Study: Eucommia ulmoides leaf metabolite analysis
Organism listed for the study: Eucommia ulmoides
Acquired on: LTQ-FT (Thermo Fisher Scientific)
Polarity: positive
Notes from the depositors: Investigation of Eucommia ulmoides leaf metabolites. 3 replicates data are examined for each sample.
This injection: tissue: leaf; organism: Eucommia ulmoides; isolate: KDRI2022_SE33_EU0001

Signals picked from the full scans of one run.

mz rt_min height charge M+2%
768.210 18.26 2.3e4 - -
768.185 18.26 2.3e4 2 -
385.606 18.26 1.6e4 - -
357.152 18.26 1.4e4 - -
1177.291 18.26 1.4e4 - -
709.292 18.30 8.0e4 1 -
1125.312 18.30 3.0e4 - -
373.140 18.30 2.9e4 - -
335.170 18.30 2.2e4 - -
450.161 18.33 1.6e4 - -
399.126 18.37 1.9e4 - -
451.124 18.37 1.6e4 - -
319.129 18.41 7.4e4 1 -
319.134 18.41 5.4e4 1 -
314.174 18.41 3.0e4 1 -
709.223 18.41 2.9e4 1 -
314.178 18.41 2.4e4 - -
615.284 18.41 1.4e4 - -
455.116 18.44 4.3e4 1 -
394.171 18.44 3.0e4 1 -
450.161 18.44 3.0e4 1 -
553.310 18.46 5.0e4 1 -
235.177 18.46 3.7e4 - -
271.188 18.46 1.7e4 - -
235.180 18.49 7.8e4 - -
399.127 18.49 4.1e4 - -
746.200 18.49 2.1e4 - -
334.150 18.49 1.5e4 - -
751.192 18.53 7.5e4 1 7
746.251 18.55 3.0e4 1 -
746.222 18.55 2.5e4 1 -
751.177 18.55 1.9e4 1 -
711.199 18.55 1.7e4 - -
729.209 18.55 1.6e4 1 -
751.155 18.55 1.6e4 1 -
380.032 18.58 4.2e4 - -
308.001 18.58 4.0e4 - -
624.214 18.58 2.4e4 - -
589.177 18.58 2.3e4 - -
810.902 18.58 2.1e4 - -
810.373 18.58 2.0e4 - -
549.161 18.58 1.8e4 - -
629.169 18.58 1.6e4 - -
317.069 18.60 1.5e4 - -
392.155 18.73 2.2e4 - -
345.129 18.73 1.4e4 - -
235.177 18.76 3.1e4 - -
377.042 18.76 2.2e4 - -
406.132 18.76 1.8e4 - -
774.253 18.80 2.8e4 1 -
625.201 18.80 1.9e4 - -
394.171 18.80 1.6e4 - -
620.255 18.83 6.7e4 1 -
577.177 18.83 5.3e4 1 -
399.126 18.83 4.1e4 - -
779.208 18.83 2.2e4 1 -
774.227 18.83 1.9e4 - -
779.183 18.83 1.8e4 1 -
625.184 18.83 1.7e4 - -
235.181 18.87 6.5e4 - -
345.129 18.87 3.0e4 - -
377.042 18.87 2.8e4 - -
317.069 18.90 1.6e4 - -
394.171 18.94 7.0e4 1 -
612.214 18.97 3.5e4 - -
377.144 18.97 2.4e4 - -
402.100 18.97 1.7e4 - -
271.188 18.97 1.7e4 - -
451.178 18.97 1.3e4 - -
400.129 18.97 1.3e4 - -
235.181 19.00 6.5e4 - -
380.032 19.00 3.3e4 - -
411.078 19.00 2.9e4 - -
617.169 19.00 2.8e4 - -
411.085 19.00 1.7e4 - -
787.228 19.05 5.6e4 1 -
782.273 19.05 5.2e4 1 -
765.246 19.05 4.8e4 1 -
753.283 19.05 4.8e4 1 -
377.145 19.05 4.5e4 - -
775.264 19.05 3.6e4 1 -
770.309 19.05 3.3e4 1 -
399.115 19.05 3.2e4 1 -
799.192 19.05 3.0e4 1 -
794.237 19.05 3.0e4 1 -
451.179 19.05 2.9e4 - -
406.123 19.05 2.9e4 1 -
379.039 19.05 2.3e4 1 -
394.160 19.05 2.2e4 1 -
461.097 19.05 1.6e4 - -
396.118 19.05 1.3e4 - -
235.177 19.07 4.0e4 - -
402.100 19.07 2.2e4 - -
803.193 19.07 1.8e4 - -
394.167 19.07 1.7e4 - -
554.154 19.15 7.4e4 1 -
518.159 19.15 1.8e4 - -
470.166 19.18 5.3e4 1 -
534.182 19.18 3.2e4 1 -
529.153 19.18 3.0e4 1 -
507.171 19.18 2.4e4 1 -
475.121 19.18 2.1e4 - -
926.305 19.18 1.9e4 1 -
524.198 19.18 1.3e4 - -
307.081 19.25 5.2e4 1 -
271.188 19.25 1.7e4 1 -
307.075 19.28 1.5e4 - -
617.127 19.31 2.1e4 1 -
323.074 19.31 1.5e4 - -
307.082 19.34 5.7e4 1 -
380.032 19.34 4.0e4 - -
726.225 19.34 2.2e4 - -
731.180 19.34 1.5e4 1 -
517.155 19.37 6.3e4 1 -
539.138 19.37 4.6e4 - -
235.181 19.41 7.4e4 - -
235.181 19.46 6.5e4 - -
1123.680 19.46 5.4e4 - -
308.001 19.46 4.3e4 - -
810.400 19.46 2.2e4 1 -
610.275 19.46 1.4e4 - -
757.241 19.46 1.3e4 1 -
899.205 19.52 1.4e4 - -
309.999 19.55 2.4e4 - -
655.221 19.55 1.6e4 1 -
505.168 19.58 3.9e4 1 -
500.213 19.58 3.6e4 1 -
347.131 19.61 7.5e4 1 -
1124.683 19.61 4.2e4 - -
498.176 19.61 3.2e4 1 -
591.183 19.61 2.8e4 1 -
609.294 19.61 1.6e4 - -
342.176 19.64 5.4e4 1 -
609.272 19.64 2.9e4 - -
267.084 19.64 1.8e4 - -
591.226 19.64 1.7e4 - -
511.179 19.64 1.6e4 1 -
579.205 19.64 1.4e4 - -
347.133 19.66 6.1e4 1 -
469.354 19.66 1.4e4 - -
573.252 19.69 5.1e4 1 -
308.001 19.69 4.7e4 - -
568.297 19.69 4.3e4 1 -
609.256 19.69 4.0e4 1 8
385.147 19.69 1.6e4 - -
625.276 19.69 1.4e4 - -
309.998 19.72 3.6e4 1 35
377.042 19.72 2.8e4 - -
810.874 19.72 1.8e4 1 -
411.090 19.74 4.6e4 - -
655.185 19.74 2.8e4 - -
650.230 19.74 1.9e4 - -
1171.273 19.74 1.4e4 1 -
406.123 19.74 1.4e4 - -
406.135 19.82 6.1e4 - -
617.169 19.82 2.5e4 - -
799.192 19.82 2.2e4 - -
577.177 19.82 2.2e4 1 -
473.061 19.82 2.0e4 - -
373.140 19.82 1.5e4 - -
460.225 19.84 6.3e4 1 -
460.234 19.84 4.9e4 1 11
907.401 19.84 1.5e4 - -
411.078 19.84 1.4e4 - -
465.180 19.89 7.6e4 1 -
443.213 19.89 7.1e4 1 -
794.236 19.89 2.4e4 - -
869.262 19.89 1.5e4 - -
230.116 19.89 1.3e4 - -
235.181 19.92 6.8e4 1 -
465.202 19.92 4.8e4 1 25
271.188 19.92 1.4e4 - -
311.995 19.92 1.4e4 - -
1114.327 19.94 1.7e4 1 -
303.142 19.94 1.4e4 - -
444.243 19.94 1.4e4 - -
380.032 19.97 4.0e4 1 -
811.420 19.97 3.7e4 - -
1119.283 19.97 2.8e4 - -
536.154 19.97 2.8e4 1 40
536.124 19.99 5.5e4 1 -
709.165 19.99 2.4e4 - -
1244.335 19.99 2.0e4 1 -
623.209 19.99 1.6e4 1 66
427.218 20.03 7.9e4 1 -
449.200 20.03 6.5e4 1 -
444.244 20.03 3.7e4 1 -
709.186 20.03 2.8e4 1 -
558.125 20.03 2.0e4 1 -
427.205 20.03 1.8e4 - -
587.181 20.03 1.3e4 - -
595.145 20.06 6.1e4 1 -
355.102 20.06 4.1e4 - -
308.001 20.10 3.4e4 - -
527.138 20.10 2.8e4 - -
522.182 20.10 2.3e4 1 -
377.084 20.16 1.7e4 - -
557.185 20.20 3.9e4 - -
726.190 20.20 3.1e4 1 -
552.229 20.20 3.0e4 1 -
731.145 20.20 2.4e4 - -
731.167 20.20 2.0e4 - -
726.212 20.20 1.9e4 1 -
1085.277 20.20 1.6e4 1 -
1107.318 20.25 2.0e4 1 -
271.188 20.25 1.4e4 - -
770.309 20.28 1.3e4 - -
377.084 20.31 3.1e4 1 -
753.223 20.31 2.3e4 - -
620.255 20.31 2.3e4 - -
355.094 20.31 2.2e4 1 -
394.171 20.31 2.0e4 - -
775.264 20.31 2.0e4 - -
453.139 20.31 1.9e4 - -
748.267 20.31 1.7e4 - -
542.245 20.31 1.6e4 - -
399.126 20.31 1.5e4 - -
235.181 20.35 6.6e4 1 -
547.200 20.35 1.6e4 - -
271.188 20.35 1.5e4 - -
657.214 20.35 1.4e4 1 -
308.001 20.41 5.1e4 - -
625.211 20.41 3.9e4 - -
617.169 20.41 2.0e4 - -
612.215 20.41 1.6e4 - -
424.181 20.41 1.4e4 - -
383.131 20.44 4.0e4 1 -
377.042 20.44 2.5e4 - -
379.039 20.44 1.9e4 - -
419.130 20.44 1.8e4 - -
469.354 20.44 1.6e4 - -
307.994 20.44 1.4e4 - -
610.275 20.44 1.3e4 - -
453.139 20.47 4.3e4 1 -
441.112 20.47 2.7e4 - -
271.188 20.47 1.6e4 - -
510.219 20.47 1.4e4 - -
515.174 20.47 1.4e4 - -
415.102 20.50 1.7e4 - -
538.213 20.52 4.9e4 1 -
543.169 20.52 4.3e4 1 -
521.187 20.52 2.5e4 - -
363.103 20.52 2.0e4 2 -
419.130 20.55 1.9e4 - -
753.163 20.55 1.4e4 - -
726.212 20.57 6.4e4 1 10
709.165 20.57 5.5e4 1 -
709.186 20.57 5.2e4 1 -
415.103 20.57 4.8e4 2 -
380.032 20.57 3.5e4 - -
728.172 20.57 3.3e4 2 -
354.599 20.57 2.2e4 - -
365.590 20.57 1.7e4 - -
363.113 20.57 1.6e4 2 -
365.580 20.60 2.6e4 2 -
363.109 20.60 1.5e4 2 -
524.136 20.62 1.6e4 - -
323.110 20.62 1.5e4 - -
235.181 20.65 5.6e4 1 -
441.112 20.68 3.3e4 - -
561.252 20.73 2.0e4 - -
723.248 20.76 2.7e4 1 -
701.266 20.76 1.3e4 - -
556.297 20.76 1.3e4 - -
718.293 20.81 5.6e4 1 -
386.202 20.81 1.7e4 - -
391.158 20.81 1.4e4 - -
406.171 20.83 7.7e4 - -
363.103 20.83 2.1e4 - -
365.581 20.83 2.1e4 2 -
365.590 20.83 1.6e4 2 -
415.604 20.83 1.6e4 - -
406.160 20.89 2.7e4 - -
470.166 20.89 2.3e4 1 -
625.217 20.89 1.4e4 - -
591.182 20.94 5.8e4 - -
453.140 20.94 2.7e4 1 -
568.145 20.94 1.9e4 2 -
593.235 20.94 1.8e4 - -
475.121 20.94 1.5e4 - -
411.115 20.97 6.5e4 1 -
799.264 20.97 4.8e4 1 -
624.214 20.97 4.2e4 - -
406.160 20.97 4.1e4 1 -
589.177 20.97 3.7e4 1 23
309.998 20.97 3.5e4 - -
629.169 20.97 2.8e4 1 -
794.309 20.97 2.4e4 1 -
473.097 20.97 2.2e4 - -
345.131 20.97 2.2e4 - -
408.118 20.97 2.1e4 - -
255.076 20.97 1.6e4 - -
371.134 20.97 1.6e4 - -
205.561 20.97 1.5e4 - -
1017.307 20.97 1.3e4 - -
411.122 20.99 3.8e4 1 21
415.124 20.99 2.8e4 - -
451.163 20.99 1.6e4 - -
456.119 21.05 2.7e4 - -
517.087 21.11 1.7e4 - -
450.197 21.15 1.5e4 - -
502.108 21.15 1.4e4 - -
380.032 21.18 4.8e4 - -
905.258 21.22 7.7e4 1 12
449.200 21.22 4.8e4 1 -
883.158 21.22 4.6e4 1 19
308.001 21.22 4.5e4 - -
444.244 21.22 3.3e4 - -
427.218 21.22 2.4e4 - -
905.238 21.22 2.1e4 1 -
441.604 21.22 1.8e4 2 -
611.288 21.22 1.5e4 - -
905.207 21.22 1.4e4 1 -
927.239 21.22 1.3e4 1 -
773.215 21.25 6.9e4 1 8
883.190 21.25 4.9e4 1 14
386.202 21.25 3.2e4 - -
905.191 21.25 2.4e4 1 -
795.197 21.25 1.6e4 - -
441.591 21.25 1.3e4 2 -
235.178 21.28 4.5e4 1 -
502.108 21.28 2.0e4 2 -
271.188 21.28 1.9e4 - -
362.145 21.32 1.6e4 - -
415.102 21.32 1.6e4 - -
441.137 21.36 2.1e4 - -
450.168 21.36 1.9e4 - -
436.181 21.36 1.5e4 - -
485.260 21.36 1.4e4 - -
455.102 21.39 2.9e4 1 -
309.999 21.39 2.8e4 - -
811.920 21.39 1.5e4 - -
450.156 21.43 4.1e4 - -
450.147 21.43 3.9e4 1 -
277.071 21.43 1.7e4 - -
882.289 21.43 1.5e4 1 -
415.124 21.46 5.8e4 - -
1163.307 21.46 3.0e4 1 -
887.245 21.46 2.3e4 1 -
236.184 21.46 1.3e4 - -
781.181 21.50 7.7e4 1 -
517.155 21.50 4.7e4 - -
781.140 21.50 2.3e4 1 -
465.103 21.50 2.1e4 - -
539.137 21.50 2.1e4 - -
615.140 21.50 1.8e4 - -
347.132 21.50 1.5e4 - -
1158.352 21.50 1.4e4 - -
759.219 21.53 3.4e4 1 -
440.103 21.53 2.5e4 2 -
573.252 21.53 1.7e4 - -
379.601 21.53 1.5e4 - -
627.156 21.53 1.5e4 - -
568.297 21.57 1.5e4 - -
289.568 21.64 3.2e4 - -
370.592 21.67 1.9e4 - -
351.105 21.72 2.3e4 - -
1309.324 21.72 1.8e4 1 29
386.202 21.74 7.9e4 1 -
964.347 21.74 7.1e4 1 20
391.158 21.74 5.2e4 1 -
969.302 21.74 4.1e4 1 -
380.032 21.74 4.1e4 1 13
662.209 21.74 3.7e4 1 -
378.025 21.74 2.6e4 - -
1287.341 21.74 2.6e4 1 -
289.573 21.74 2.3e4 2 -
1304.368 21.74 2.0e4 1 -
271.188 21.74 1.9e4 - -
667.164 21.74 1.8e4 1 -
663.148 21.74 1.8e4 2 -
493.137 21.74 1.6e4 - -
782.209 21.77 1.4e4 2 -
453.140 21.79 3.4e4 1 -
645.182 21.79 2.8e4 1 -
346.150 21.81 5.6e4 1 -
351.105 21.81 2.6e4 - -
929.250 21.81 2.4e4 1 -
1187.426 21.81 1.8e4 1 -
1048.309 21.81 1.5e4 1 -
924.294 21.84 5.6e4 1 14
346.150 21.84 5.3e4 1 -
346.141 21.84 1.4e4 - -
289.569 21.91 7.2e4 2 -
1179.276 21.91 6.4e4 1 20
811.294 21.91 4.6e4 1 -
887.197 21.91 2.8e4 2 -
289.565 21.91 2.7e4 2 -
601.108 21.91 2.6e4 - -
233.150 21.91 2.5e4 - -
1174.230 21.91 2.4e4 1 -
1176.267 21.91 1.5e4 2 -
598.099 21.91 1.5e4 2 -
370.592 21.96 4.9e4 2 -
289.578 21.96 4.6e4 2 -
380.033 21.96 4.3e4 - -
579.111 21.96 3.7e4 1 -
289.581 21.96 1.8e4 2 -
290.079 21.96 1.5e4 - -
1134.441 21.99 2.0e4 1 -
